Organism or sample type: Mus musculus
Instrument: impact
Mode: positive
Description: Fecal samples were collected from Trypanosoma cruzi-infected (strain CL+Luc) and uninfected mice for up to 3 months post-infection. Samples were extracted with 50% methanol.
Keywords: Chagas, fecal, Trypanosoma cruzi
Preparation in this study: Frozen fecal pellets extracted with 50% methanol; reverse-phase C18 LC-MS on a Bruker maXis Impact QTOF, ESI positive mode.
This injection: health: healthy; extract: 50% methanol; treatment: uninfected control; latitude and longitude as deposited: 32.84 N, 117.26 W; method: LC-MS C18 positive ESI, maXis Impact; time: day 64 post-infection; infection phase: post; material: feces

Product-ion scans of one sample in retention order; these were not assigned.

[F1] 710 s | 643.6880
strong (>30%): 483.305 576.381 640.404 640.905 641.415
medium (5-30%): 117.095 331.214 380.246 433.272 438.282 439.281 447.290 453.298 454.287 460.298 467.808 504.323 512.326 512.829 525.348 525.855 541.842 554.372 554.868 583.391 609.376 621.412 641.933

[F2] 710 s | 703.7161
strong (>30%): 226.952 703.714
medium (5-30%): 117.095 157.126 158.966 175.135 417.261 432.277 438.288 447.285 467.304 475.299 490.309 496.328 505.321 525.352 533.343 534.342 547.362 554.875 555.362 563.366 670.450 700.211 700.467 701.454

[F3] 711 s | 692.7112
strong (>30%): 692.711
medium (5-30%): 117.094 175.133 226.955 388.243 403.251 438.294 475.299 482.317 483.306 519.337 584.371 650.423 689.201 689.459 690.455
weak (<5%): 115.078 157.124 216.920 233.178 410.257 447.288 482.819 496.327 497.818 555.360 592.386 628.905

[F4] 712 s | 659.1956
strong (>30%): 655.937 656.188 656.439 656.688 659.196
medium (5-30%): 645.187 656.939 657.185
weak (<5%): 216.925 226.952 447.290 467.311 482.311 496.823 511.331 525.342 540.361 569.373 621.417 644.929 645.425 655.704 656.609 657.436

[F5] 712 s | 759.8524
strong (>30%): 759.853
medium (5-30%): 431.276 489.323 496.331 740.504
weak (<5%): 99.086 117.094 380.246 389.252 402.259 409.268 438.283 447.292 460.301 460.802 467.307 496.831 505.332 518.343 525.352 547.357 554.372 621.414 679.460 737.497 740.173 740.842 741.172

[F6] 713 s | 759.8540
strong (>30%): 759.851
medium (5-30%): 460.301 740.502
weak (<5%): 99.085 117.095 175.136 373.239 389.252 431.281 431.783 438.288 447.291 467.307 489.320 491.320 496.328 518.342 525.348 547.364 563.372 621.414 679.459 723.490 737.497 740.178 740.841 756.485 756.995

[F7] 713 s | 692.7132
strong (>30%): 692.711
medium (5-30%): 226.953 439.275 446.288 461.292 511.338 541.346 689.440
weak (<5%): 195.114 405.249 424.278 431.277 439.778 453.292 468.295 482.315 490.311 497.315 504.830 512.330 526.354 554.375 555.365 562.369 620.411 689.213 689.707 690.448

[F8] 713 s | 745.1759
strong (>30%): 725.497 725.832 726.166 745.178
medium (5-30%): 117.095 409.267 438.288 447.291 467.307 467.809 496.331 505.331 525.352 554.370 563.373 679.455 726.501 726.833 737.499 741.510 743.005 743.253
weak (<5%): 175.134 186.126 380.245 621.415 741.845 743.497

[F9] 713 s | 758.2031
strong (>30%): 117.093 175.136 186.126 226.954 375.234 380.245 389.250 409.269 431.279 438.289 447.292 460.303 467.308 489.322 489.823 491.320 496.326 505.332 518.341 547.359 554.372 563.371 665.450 679.462 723.483 737.505 754.761 756.491

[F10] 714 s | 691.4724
strong (>30%): 87.049 99.086 117.094 226.954 388.247 389.237 403.239 409.265 438.283 447.284 467.300 468.303 475.303 497.317 505.327 519.325 526.337 533.348 540.359 563.372 577.374 591.393 613.410 621.428 688.456 688.965 689.213 689.445

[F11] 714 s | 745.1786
strong (>30%): 725.499 725.832 745.178
medium (5-30%): 117.094 389.254 409.268 438.286 447.294 467.310 467.811 496.333 525.349 554.372 621.421 679.464 726.167 726.498 726.832 737.501
weak (<5%): 157.109 175.136 351.226 380.246 409.769 496.834 505.336 741.509 743.507

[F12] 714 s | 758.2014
strong (>30%): 99.085 117.096 175.136 380.247 389.250 402.258 409.268 431.282 433.277 438.291 447.289 460.298 467.310 489.322 491.317 496.327 496.830 547.364 549.359 563.373 621.414 665.450 679.460 723.482 737.504 754.506 755.181 756.495

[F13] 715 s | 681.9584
strong (>30%): 681.957
medium (5-30%): 417.263 424.272 439.279 453.297 490.307 497.324 519.334 526.340 541.349 555.359 620.411 667.435 678.410 678.450 679.455
weak (<5%): 226.954 359.225 381.234 396.242 432.265 446.283 461.290 504.327 577.375 584.382 591.381 613.405

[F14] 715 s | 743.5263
strong (>30%): 725.499 725.831 726.166 740.176 740.506 740.843
medium (5-30%): 117.094 380.247 389.254 409.267 409.769 438.289 438.789 447.293 467.312 467.815 496.331 505.333 525.351 554.369 563.374 621.415 679.455 726.501 737.506 740.239 741.177 741.507

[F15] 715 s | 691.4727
strong (>30%): 87.049 99.085 117.095 157.126 175.138 216.925 226.953 233.179 417.264 438.288 439.282 446.283 449.271 467.305 468.297 482.311 496.325 504.329 525.355 526.352 569.376 641.434 651.424 670.953 671.454 689.207 689.447 691.468

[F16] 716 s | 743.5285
strong (>30%): 117.095 409.268 438.287 447.294 467.309 496.332 505.336 679.458 725.499 725.834 726.171 737.501 740.170 740.500 740.846
medium (5-30%): 175.136 186.129 380.251 389.252 409.771 467.811 525.349 525.851 563.379 621.419 739.995 740.248 741.177

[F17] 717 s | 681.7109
strong (>30%): 681.708
medium (5-30%): 482.317 533.346 678.202 678.414
weak (<5%): 175.137 226.952 388.240 389.243 397.258 424.270 432.273 439.269 446.290 447.293 453.295 468.301 475.310 490.315 526.340 540.350 548.350 555.360 562.869 584.386 591.390 613.404 679.434

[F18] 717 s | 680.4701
strong (>30%): 175.136 533.352 677.410 678.205 678.437
medium (5-30%): 99.085 117.097 133.092 405.253 410.265 439.271 446.289 453.291 468.304 482.314 496.332 504.327 504.833 511.338 521.332 526.341 540.348 570.367 621.406 657.435 677.953 678.706 678.958

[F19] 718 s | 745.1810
strong (>30%): 745.181
medium (5-30%): 117.095 409.269 438.290 447.292 467.311 496.330 505.335 525.351 554.374 563.377 621.422 679.461 725.499 725.835 726.169 737.504
weak (<5%): 186.127 380.246 389.251 409.769 438.791 467.814 496.834 525.857 554.873 583.398 583.895

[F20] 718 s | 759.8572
strong (>30%): 759.857
medium (5-30%): 431.283 460.304 467.311
weak (<5%): 117.095 375.237 380.247 389.254 402.258 409.270 433.280 438.289 447.293 489.322 489.824 491.319 496.325 496.835 505.338 518.347 525.351 547.367 554.372 563.377 621.421 679.459 723.487 737.505

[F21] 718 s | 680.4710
strong (>30%): 453.295 677.408 678.413
medium (5-30%): 117.096 133.089 157.126 175.137 226.952 352.221 359.227 381.244 411.257 417.267 438.289 460.301 461.291 467.305 504.327 512.332 525.358 540.356 547.366 569.384 659.941 677.954 678.206

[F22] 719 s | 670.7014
strong (>30%): 670.704
medium (5-30%): 87.048 410.257 417.268 475.303 482.315 504.329 526.840 548.367 667.195 667.453 667.683
weak (<5%): 381.237 432.280 447.284 482.814 490.314 511.335 526.345 540.352 555.370 569.382 577.371 620.412 656.187 656.462 667.784 667.953

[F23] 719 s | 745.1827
strong (>30%): 745.183
medium (5-30%): 380.249 389.252 409.270 438.291 447.294 467.311 496.332 496.835 505.337 525.351 554.375 621.419 679.460 737.505
weak (<5%): 117.095 175.136 186.128 351.228 409.772 438.793 467.812 525.855 554.875 563.376 583.397 725.500 725.836

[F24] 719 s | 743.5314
strong (>30%): 117.095 157.127 175.137 186.127 351.227 380.247 389.252 409.268 438.290 438.789 447.294 467.312 467.812 496.332 496.832 505.335 525.354 525.855 554.374 563.375 621.420 679.462 725.499 725.831 737.504 738.506 740.245 740.501

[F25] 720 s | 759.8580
strong (>30%): 759.858
medium (5-30%): 460.303 489.323
weak (<5%): 117.094 186.128 373.241 380.248 389.255 402.260 409.271 431.282 433.279 438.290 447.294 467.311 489.826 491.319 496.330 505.336 518.347 525.356 547.364 549.363 576.385 665.442 679.461 723.485 737.505

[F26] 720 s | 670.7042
strong (>30%): 670.703
medium (5-30%): 117.094 526.342 562.375 667.206
weak (<5%): 226.954 361.220 395.757 410.759 417.266 417.770 432.270 435.256 439.282 446.291 453.292 460.301 467.304 475.308 482.318 497.324 497.831 511.337 577.382 591.393 635.910 667.409 667.448

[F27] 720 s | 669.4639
strong (>30%): 226.954 497.321 665.958 666.215 666.462 666.710 666.949 667.193 667.453
medium (5-30%): 117.096 158.967 388.249 409.266 410.265 417.264 419.262 439.282 467.310 482.315 504.325 533.351 562.876 569.883 591.388 591.893 667.101 667.697 667.790

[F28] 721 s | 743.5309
strong (>30%): 117.095 157.125 175.136 186.128 233.177 313.202 380.249 389.253 409.272 409.771 438.290 438.791 447.296 467.312 467.815 496.334 496.835 505.336 525.355 525.855 554.378 563.379 583.396 621.421 679.463 737.505 740.248 740.503

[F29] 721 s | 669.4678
strong (>30%): 158.967 226.955 417.269 665.961 666.214 666.463 666.708 666.951 667.201 667.445
medium (5-30%): 87.050 175.137 381.242 388.245 405.248 409.265 431.285 439.286 446.285 453.298 468.309 475.306 511.340 519.337 526.340 620.418 666.772 667.108

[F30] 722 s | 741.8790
strong (>30%): 117.095 175.137 380.249 389.253 409.270 409.770 438.292 438.794 447.295 467.311 467.812 496.333 496.835 505.335 525.354 525.858 554.379 554.879 563.378 583.398 621.421 679.462 737.505 740.249
medium (5-30%): 186.127 313.200 738.514 740.000

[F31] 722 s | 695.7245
strong (>30%): 692.466 692.716 692.967 693.218 695.726
medium (5-30%): 216.925 226.954 467.306 555.371 681.456 681.708 681.961 682.218 682.457 693.465 693.720
weak (<5%): 175.137 233.176 438.288 447.289 496.334 505.334 525.356 554.380 612.419 692.583 692.648 693.977

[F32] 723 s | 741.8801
strong (>30%): 117.095 175.137 186.129 380.250 389.255 409.271 438.291 438.794 447.295 467.312 467.814 496.334 496.836 505.337 525.355 525.859 554.374 563.380 621.424 679.465 737.507 738.509 740.247
medium (5-30%): 233.178 371.244 409.772 583.398 612.420

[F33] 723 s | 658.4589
strong (>30%): 117.096 158.968 216.925 226.956 233.179 359.232 395.247 410.264 417.266 453.798 461.796 467.319 475.311 482.318 497.322 504.331 526.347 533.350 583.895 598.406 627.428 655.437 655.940 656.191 656.444 656.698 656.938
medium (5-30%): 525.858

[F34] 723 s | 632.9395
strong (>30%): 158.968 226.954 438.293 631.408
medium (5-30%): 87.049 90.981 175.137 197.117 345.209 380.253 389.254 409.263 435.284 438.796 447.298 467.320 467.817 490.317 491.323 496.330 505.340 519.343 519.839 525.348 554.377 583.400 612.432 621.424

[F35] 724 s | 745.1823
strong (>30%): 745.184
medium (5-30%): 380.249 389.254 409.269 438.291 447.296 467.311 496.332 505.336 525.354 621.421 679.461 737.505
weak (<5%): 117.095 175.135 186.128 313.201 351.228 409.773 438.791 467.816 496.833 525.854 554.374 554.877 563.378 583.396 738.507

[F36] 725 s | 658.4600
strong (>30%): 117.094 175.133 216.926 218.924 226.954 389.251 419.265 431.284 438.290 460.302 467.312 489.321 496.333 497.330 504.323 511.338 526.356 540.352 555.379 569.380 584.395 591.385 613.421 651.429 655.943 656.195 656.444 656.698

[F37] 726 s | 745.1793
strong (>30%): 745.180
medium (5-30%): 409.268 438.289 447.292 467.309 496.330 525.351 554.373 679.460 737.502
weak (<5%): 117.094 175.136 186.127 233.177 351.226 380.247 389.251 438.790 467.811 496.832 505.332 525.854 554.874 563.376 583.393 621.418 680.463 738.506

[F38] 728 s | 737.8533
strong (>30%): 108.090 117.095 157.107 157.125 175.136 233.175 380.248 389.251 409.267 438.290 447.292 467.308 496.330 505.334 525.351 554.372 563.373 621.417 679.457
medium (5-30%): 115.079 186.126 313.199 351.226 371.243 438.789 467.812 496.831 525.851

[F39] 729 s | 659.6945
strong (>30%): 659.695
weak (<5%): 89.064 117.094 157.126 175.136 226.951 389.256 409.267 419.258 424.272 438.291 446.289 453.293 460.305 467.312 475.307 482.316 496.329 504.322 512.327 525.344 541.346 569.386 583.393 584.387 591.897 599.394 651.425

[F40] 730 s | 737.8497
strong (>30%): 99.085 117.095 157.124 175.135 186.127 233.178 351.227 380.246 389.252 409.268 438.290 447.293 467.310 496.333 496.831 505.335 525.352 554.373 563.377 621.418 679.458
medium (5-30%): 87.050 108.090 115.079 371.243 429.284 438.792 467.812

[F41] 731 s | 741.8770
strong (>30%): 117.095 175.136 186.127 313.201 380.248 389.253 409.267 409.771 438.289 438.790 447.294 467.310 467.813 496.332 496.833 505.337 525.353 525.854 554.374 554.875 563.376 583.395 621.418 679.461 680.466 737.503
medium (5-30%): 351.226 738.509

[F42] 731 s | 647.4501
strong (>30%): 117.095 216.922 233.182 395.252 402.262 409.265 431.277 433.278 446.290 447.294 460.800 467.309 475.316 482.311 489.324 496.327 547.373 562.875 563.382 577.381 591.391 607.403 621.418 627.926 644.939 645.179 645.429 645.702

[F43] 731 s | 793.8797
strong (>30%): 793.878
medium (5-30%): 117.095 175.135 424.277 453.294 482.318 511.335 511.840 525.355 540.351 744.850 745.180 745.511
weak (<5%): 99.085 115.079 172.112 395.253 409.272 419.265 438.291 467.307 496.835 569.376 651.437 679.463 709.472 737.500 767.511

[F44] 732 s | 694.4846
strong (>30%): 692.463 692.715 692.961
medium (5-30%): 117.094 175.134 186.127 216.924 226.954 409.271 438.792 439.285 447.295 467.308 496.332 497.320 505.333 525.353 526.350 554.373 554.875 583.395 612.913 621.420 679.461 681.442 681.706 681.957 691.459

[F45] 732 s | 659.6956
strong (>30%): 659.694
medium (5-30%): 117.096 133.088 409.270 424.272 431.277 438.289 467.310 496.334 511.344 525.350
weak (<5%): 115.080 175.135 380.247 389.253 453.291 468.303 475.306 483.304 489.324 505.341 512.331 541.353 554.373 555.365 570.371 599.388 621.423

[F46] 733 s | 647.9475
strong (>30%): 433.281 467.310 647.942
medium (5-30%): 117.095 175.137 313.202 389.252 402.260 409.271 417.263 431.279 438.284 447.293 460.304 461.296 475.303 496.331 496.839 505.330 518.352 525.355 554.372 605.416 634.433 645.186 645.437 645.681 646.428

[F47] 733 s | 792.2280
strong (>30%): 99.085 115.078 117.095 157.125 175.136 186.129 233.178 380.250 395.254 419.263 424.277 438.288 453.293 467.311 482.313 482.814 496.330 511.335 540.357 569.376 593.392 598.405 709.471 737.508 744.848 745.184 745.515 767.514

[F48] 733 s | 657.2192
strong (>30%): 115.079 117.096 133.091 175.135 177.118 305.162 374.225 380.250 389.255 402.257 409.265 431.280 438.291 447.295 453.291 467.310 475.305 489.323 490.321 496.332 511.337 525.352 525.857 548.362 583.393 599.396 637.443 653.417

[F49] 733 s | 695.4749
strong (>30%): 681.706 692.467 692.719 692.967 695.473
medium (5-30%): 117.095 175.138 226.957 233.176 391.232 409.268 410.265 431.286 438.290 460.304 467.308 468.304 496.829 497.321 525.348 526.343 555.361 671.442 679.455 681.451 693.215 693.469 693.716

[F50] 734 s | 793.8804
strong (>30%): 793.880
medium (5-30%): 117.095 424.274 438.291 467.313 511.338 540.357 744.849 745.184
weak (<5%): 157.126 172.111 233.178 361.218 409.269 447.294 453.297 467.813 482.317 496.331 505.329 511.839 525.357 569.382 621.419 679.459 737.504 745.516 767.515

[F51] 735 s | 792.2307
strong (>30%): 117.095 175.136 233.177 395.253 409.266 419.266 424.276 438.290 447.296 453.293 482.317 496.331 505.335 511.334 525.352 525.852 540.360 563.380 569.379 598.398 621.415 737.504 744.848 745.183 745.513 767.511
medium (5-30%): 157.123 380.246
